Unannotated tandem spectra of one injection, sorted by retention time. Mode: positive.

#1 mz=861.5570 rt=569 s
x=415.1762 y=76; x=416.1761 y=21; x=471.2397 y=100; x=472.2440 y=28; x=527.3014 y=71; x=528.3074 y=24; x=563.2302 y=19; x=581.2422 y=41; x=582.2382 y=18; x=619.2963 y=23; x=637.2983 y=23; x=675.3553 y=26; x=676.3613 y=13; x=731.4165 y=17

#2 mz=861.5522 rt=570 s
x=415.1736 y=100; x=416.1779 y=51; x=471.2407 y=91; x=472.2413 y=19; x=527.3026 y=86; x=528.3044 y=35; x=581.2397 y=50; x=619.3003 y=16; x=620.2903 y=17; x=637.3096 y=53; x=675.3571 y=16; x=676.3610 y=14; x=731.4136 y=28; x=732.4094 y=14

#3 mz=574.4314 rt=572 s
x=97.1019 y=44; x=139.0406 y=48; x=149.0575 y=65; x=175.0988 y=40; x=195.0639 y=66; x=197.0830 y=47; x=239.0554 y=100; x=241.0701 y=78; x=258.1602 y=43; x=353.1141 y=68; x=462.2480 y=41; x=465.2463 y=66; x=572.3907 y=80; x=574.4276 y=41

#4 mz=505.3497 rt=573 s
x=107.0838 y=13; x=121.0496 y=14; x=129.0988 y=12; x=213.1335 y=12; x=235.0989 y=15; x=235.1324 y=14; x=371.1626 y=16; x=391.2137 y=22; x=393.2267 y=20; x=458.3673 y=12; x=503.2843 y=30; x=503.3334 y=40; x=503.4132 y=14; x=505.3479 y=100

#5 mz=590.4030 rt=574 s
x=150.0763 y=6; x=193.1227 y=7; x=249.1013 y=6; x=265.1801 y=6; x=267.1183 y=5; x=327.3660 y=5; x=460.3299 y=8; x=477.2469 y=5; x=478.2758 y=26; x=479.2695 y=6; x=480.2877 y=6; x=587.3421 y=9; x=587.9017 y=5; x=590.4018 y=100

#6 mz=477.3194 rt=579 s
x=153.0546 y=21; x=154.0581 y=5; x=171.0692 y=7; x=243.1933 y=7; x=253.0689 y=7; x=269.1960 y=4; x=281.2094 y=4; x=365.1924 y=41; x=366.1946 y=6; x=419.3179 y=5; x=475.2284 y=4; x=475.3324 y=4; x=475.3641 y=5; x=477.3191 y=100

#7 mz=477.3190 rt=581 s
x=80.9503 y=5; x=108.0134 y=5; x=109.1007 y=8; x=123.0785 y=5; x=147.1197 y=5; x=153.0552 y=32; x=171.0634 y=7; x=236.1292 y=6; x=244.1979 y=6; x=311.2945 y=6; x=365.1931 y=45; x=365.2619 y=5; x=366.2030 y=14; x=477.3158 y=100

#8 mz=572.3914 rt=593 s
x=177.0866 y=13; x=193.1192 y=9; x=202.1236 y=15; x=248.1280 y=14; x=249.1324 y=11; x=266.1387 y=21; x=317.1760 y=16; x=400.2455 y=13; x=460.2702 y=21; x=512.3708 y=14; x=513.3824 y=8; x=569.4273 y=14; x=570.4289 y=8; x=572.3904 y=100

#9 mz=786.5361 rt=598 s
x=117.0916 y=21; x=175.1330 y=31; x=176.1317 y=19; x=186.1232 y=100; x=195.0014 y=22; x=215.1457 y=43; x=233.1751 y=33; x=244.1638 y=30; x=302.2083 y=26; x=647.4085 y=24; x=784.4901 y=19; x=784.5508 y=20; x=784.5994 y=20; x=786.5336 y=100

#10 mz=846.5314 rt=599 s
x=150.1272 y=11; x=309.1286 y=13; x=313.1119 y=10; x=402.1722 y=11; x=413.2667 y=14; x=421.2639 y=13; x=561.3785 y=13; x=674.3833 y=16; x=677.4170 y=16; x=726.4886 y=10; x=786.4925 y=13; x=843.5438 y=29; x=844.5394 y=31; x=846.5303 y=100

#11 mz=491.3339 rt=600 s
x=118.0844 y=11; x=141.0943 y=12; x=167.0693 y=12; x=180.0949 y=10; x=184.8940 y=11; x=191.0339 y=11; x=267.0882 y=10; x=377.1819 y=13; x=379.2083 y=67; x=380.2159 y=15; x=449.4763 y=13; x=453.3184 y=11; x=489.5218 y=10; x=491.3319 y=100

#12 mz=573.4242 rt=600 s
x=175.0618 y=10; x=177.0943 y=12; x=221.0451 y=11; x=241.0639 y=12; x=247.1066 y=11; x=248.0910 y=14; x=331.2390 y=10; x=349.1756 y=12; x=359.2269 y=10; x=412.0106 y=10; x=461.2968 y=11; x=462.2902 y=16; x=465.2494 y=18; x=573.4189 y=100

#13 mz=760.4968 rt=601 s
x=133.1044 y=7; x=281.0995 y=8; x=281.1290 y=8; x=283.1197 y=9; x=293.1684 y=22; x=294.1707 y=9; x=320.1447 y=11; x=335.2250 y=8; x=338.1724 y=7; x=700.4785 y=13; x=703.4269 y=7; x=757.4963 y=11; x=758.4896 y=21; x=760.4937 y=100

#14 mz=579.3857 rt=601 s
x=151.0400 y=12; x=184.8943 y=11; x=211.1417 y=12; x=262.1429 y=12; x=279.1801 y=11; x=448.1933 y=12; x=465.2451 y=39; x=466.2562 y=16; x=467.2626 y=16; x=521.3066 y=16; x=522.3199 y=14; x=576.4176 y=17; x=577.3705 y=84; x=579.3821 y=100

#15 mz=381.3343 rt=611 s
x=109.0988 y=12; x=113.0162 y=7; x=224.1138 y=8; x=249.2661 y=14; x=295.2790 y=14; x=323.2141 y=10; x=324.3230 y=12; x=326.1621 y=5; x=338.3440 y=9; x=364.9558 y=9; x=378.3919 y=9; x=381.3360 y=100

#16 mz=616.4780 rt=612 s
x=177.0890 y=100; x=193.1197 y=84; x=211.0628 y=25; x=265.1780 y=49; x=281.1761 y=35; x=294.8521 y=26; x=309.2018 y=48; x=337.2378 y=28; x=345.2183 y=94; x=373.2076 y=33; x=381.2550 y=26; x=397.2823 y=29; x=441.3185 y=37; x=616.4745 y=67

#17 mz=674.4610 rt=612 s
x=151.0714 y=10; x=250.1449 y=18; x=293.1717 y=33; x=294.1331 y=61; x=294.1729 y=8; x=312.1424 y=10; x=335.2211 y=16; x=391.2806 y=12; x=392.2846 y=9; x=421.2552 y=25; x=422.2606 y=12; x=477.3185 y=15; x=502.3138 y=9; x=674.4603 y=100

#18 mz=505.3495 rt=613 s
x=125.1273 y=12; x=155.1073 y=12; x=179.1839 y=14; x=282.1030 y=17; x=302.1781 y=13; x=347.0286 y=11; x=393.2242 y=66; x=399.2517 y=12; x=429.3182 y=11; x=457.2802 y=15; x=502.3741 y=14; x=503.2906 y=20; x=503.3824 y=21; x=505.3462 y=100

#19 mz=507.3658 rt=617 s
x=184.8860 y=6; x=278.2737 y=4; x=283.1129 y=5; x=315.3252 y=4; x=321.3513 y=4; x=339.1160 y=4; x=371.1609 y=4; x=393.2302 y=9; x=394.2305 y=4; x=395.2393 y=18; x=396.2401 y=8; x=505.3491 y=13; x=505.4221 y=5; x=507.3671 y=100

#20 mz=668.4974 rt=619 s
x=216.1656 y=27; x=250.1431 y=28; x=251.0932 y=31; x=262.1461 y=44; x=280.1552 y=23; x=283.1500 y=23; x=290.1361 y=29; x=308.1492 y=100; x=309.1528 y=25; x=311.2908 y=23; x=326.1606 y=31; x=382.2178 y=31; x=610.4662 y=37; x=668.5002 y=66

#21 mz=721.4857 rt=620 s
x=87.0454 y=27; x=132.0981 y=17; x=195.0023 y=38; x=417.1268 y=16; x=449.2377 y=17; x=549.3394 y=20; x=549.3542 y=37; x=577.5248 y=27; x=578.5248 y=15; x=579.5314 y=18; x=718.4791 y=28; x=719.4713 y=65; x=719.9265 y=14; x=721.4915 y=100

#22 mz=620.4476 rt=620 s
x=85.0667 y=10; x=302.8311 y=9; x=306.1717 y=10; x=308.1848 y=11; x=396.2090 y=14; x=404.2078 y=10; x=421.3047 y=11; x=447.3185 y=9; x=508.3295 y=12; x=509.3272 y=9; x=577.4528 y=13; x=617.3914 y=10; x=618.4412 y=11; x=620.4432 y=100

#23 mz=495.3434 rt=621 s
x=102.0888 y=10; x=143.0824 y=12; x=193.1609 y=12; x=203.0369 y=15; x=207.1078 y=15; x=327.2646 y=11; x=354.8034 y=12; x=372.1719 y=13; x=376.3330 y=13; x=383.2145 y=17; x=384.2079 y=16; x=456.3199 y=14; x=493.2145 y=15; x=495.3442 y=100

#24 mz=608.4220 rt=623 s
x=207.0658 y=19; x=225.0760 y=50; x=226.0784 y=16; x=227.0915 y=30; x=239.0564 y=14; x=434.2543 y=11; x=493.2782 y=37; x=495.2926 y=70; x=496.2926 y=23; x=545.3894 y=12; x=547.3980 y=21; x=605.4037 y=95; x=606.4047 y=55; x=608.4219 y=100

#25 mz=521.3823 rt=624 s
x=149.0243 y=14; x=184.8898 y=19; x=191.1106 y=14; x=250.1503 y=20; x=253.1762 y=24; x=278.1364 y=16; x=307.1054 y=18; x=308.1152 y=19; x=381.3217 y=16; x=407.2342 y=14; x=461.3585 y=21; x=462.3596 y=15; x=519.3676 y=33; x=521.3778 y=100

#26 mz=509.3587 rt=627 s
x=90.9952 y=15; x=100.0743 y=15; x=149.0234 y=12; x=163.1134 y=13; x=176.0680 y=14; x=181.9538 y=12; x=196.1676 y=12; x=205.1357 y=11; x=206.9191 y=15; x=395.2851 y=12; x=398.2271 y=18; x=421.2201 y=14; x=454.1245 y=12; x=509.3609 y=100

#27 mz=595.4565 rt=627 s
x=87.9100 y=10; x=113.1323 y=11; x=190.1217 y=15; x=192.1408 y=19; x=262.1048 y=22; x=264.1255 y=73; x=338.1839 y=20; x=350.1227 y=14; x=406.1846 y=40; x=430.7771 y=11; x=463.2573 y=18; x=481.2925 y=12; x=518.3171 y=14; x=595.4525 y=100

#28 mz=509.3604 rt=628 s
x=98.0996 y=12; x=102.0911 y=12; x=169.9837 y=14; x=175.0700 y=12; x=176.1026 y=10; x=184.8871 y=14; x=286.8278 y=12; x=300.3460 y=11; x=346.8288 y=11; x=371.1648 y=12; x=398.2387 y=23; x=426.7890 y=12; x=507.3308 y=13; x=509.3597 y=100

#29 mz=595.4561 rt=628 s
x=190.1287 y=12; x=192.1377 y=11; x=255.1508 y=11; x=262.1069 y=17; x=263.1044 y=15; x=264.1217 y=36; x=265.1355 y=11; x=304.1155 y=22; x=310.3090 y=19; x=406.1855 y=13; x=462.0988 y=10; x=519.3220 y=12; x=592.4229 y=10; x=595.4528 y=100

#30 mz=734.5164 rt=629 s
x=133.0473 y=12; x=333.1245 y=11; x=561.3387 y=15; x=591.5364 y=26; x=593.5560 y=14; x=604.4564 y=14; x=622.3850 y=12; x=623.3807 y=13; x=636.6631 y=13; x=730.5173 y=22; x=730.5908 y=13; x=731.5292 y=57; x=732.5258 y=14; x=734.5173 y=100

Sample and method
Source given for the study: Homo sapiens
Instrument: maXis
Preparation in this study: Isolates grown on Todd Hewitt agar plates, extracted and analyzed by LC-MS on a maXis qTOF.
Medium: Todd Hewitt agar
Material: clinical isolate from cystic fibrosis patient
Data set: CF Strains Todd Hewitt Agar
